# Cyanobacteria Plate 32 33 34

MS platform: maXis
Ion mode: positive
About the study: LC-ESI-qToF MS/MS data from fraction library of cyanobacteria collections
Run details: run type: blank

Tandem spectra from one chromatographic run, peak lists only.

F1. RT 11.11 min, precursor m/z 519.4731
data:
  - x: 244.1252
    y: 218
  - x: 266.1201
    y: 244
  - x: 270.3194
    y: 250
  - x: 491.2376
    y: 186
  - x: 503.2365
    y: 261
  - x: 503.3078
    y: 293
  - x: 519.4757
    y: 999

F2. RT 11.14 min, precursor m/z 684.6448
data:
  - x: 440.2077
    y: 349
  - x: 664.4531
    y: 612
  - x: 665.4700
    y: 412
  - x: 682.6265
    y: 612
  - x: 684.6403
    y: 999

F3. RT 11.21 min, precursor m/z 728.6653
data:
  - x: 685.4366
    y: 999
  - x: 686.4394
    y: 519
  - x: 687.4441
    y: 183

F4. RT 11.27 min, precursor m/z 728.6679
data:
  - x: 685.4350
    y: 999
  - x: 686.4386
    y: 515
  - x: 687.4421
    y: 133

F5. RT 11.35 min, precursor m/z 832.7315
data:
  - x: 105.0752
    y: 309
  - x: 111.0447
    y: 309
  - x: 341.2619
    y: 362
  - x: 828.7046
    y: 446
  - x: 830.7115
    y: 999
  - x: 832.7299
    y: 358

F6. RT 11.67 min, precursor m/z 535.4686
data:
  - x: 282.3180
    y: 85
  - x: 482.5238
    y: 55
  - x: 535.4684
    y: 999

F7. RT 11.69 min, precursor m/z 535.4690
data:
  - x: 167.0814
    y: 46
  - x: 533.4644
    y: 54
  - x: 535.4697
    y: 999

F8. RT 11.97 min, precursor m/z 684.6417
data:
  - x: 236.1470
    y: 146
  - x: 446.3377
    y: 119
  - x: 447.3504
    y: 69
  - x: 456.3691
    y: 86
  - x: 474.3771
    y: 78
  - x: 580.5748
    y: 77
  - x: 640.4916
    y: 49
  - x: 682.4771
    y: 77
  - x: 684.6420
    y: 999

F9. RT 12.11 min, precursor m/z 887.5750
data:
  - x: 459.2182
    y: 34
  - x: 477.2339
    y: 34
  - x: 503.2468
    y: 51
  - x: 515.2458
    y: 56
  - x: 521.2565
    y: 37
  - x: 531.2410
    y: 316
  - x: 532.2473
    y: 105
  - x: 536.2412
    y: 48
  - x: 548.2607
    y: 184
  - x: 549.2626
    y: 417
  - x: 550.2648
    y: 107
  - x: 551.2629
    y: 37
  - x: 559.2347
    y: 216
  - x: 560.2378
    y: 108
  - x: 590.2580
    y: 39
  - x: 591.2618
    y: 786
  - x: 592.2637
    y: 415
  - x: 593.2666
    y: 105
  - x: 608.2766
    y: 235
  - x: 609.2746
    y: 676
  - x: 610.2761
    y: 280
  - x: 611.2771
    y: 52
  - x: 612.2805
    y: 49
  - x: 827.5746
    y: 73
  - x: 828.5727
    y: 64
  - x: 869.5582
    y: 32
  - x: 870.5673
    y: 42
  - x: 887.5762
    y: 999

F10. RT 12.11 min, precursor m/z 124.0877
data:
  - x: 107.0607
    y: 44
  - x: 124.0873
    y: 999

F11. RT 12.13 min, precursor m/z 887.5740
data:
  - x: 515.2426
    y: 72
  - x: 516.2529
    y: 34
  - x: 531.2406
    y: 263
  - x: 532.2439
    y: 75
  - x: 536.2430
    y: 43
  - x: 548.2621
    y: 201
  - x: 549.2662
    y: 420
  - x: 550.2621
    y: 120
  - x: 559.2341
    y: 200
  - x: 560.2413
    y: 49
  - x: 590.2520
    y: 51
  - x: 591.2618
    y: 816
  - x: 592.2652
    y: 319
  - x: 593.2679
    y: 59
  - x: 608.2835
    y: 356
  - x: 609.2747
    y: 585
  - x: 610.2748
    y: 270
  - x: 611.2809
    y: 63
  - x: 827.5762
    y: 105
  - x: 828.5740
    y: 80
  - x: 869.5578
    y: 43
  - x: 887.5750
    y: 999
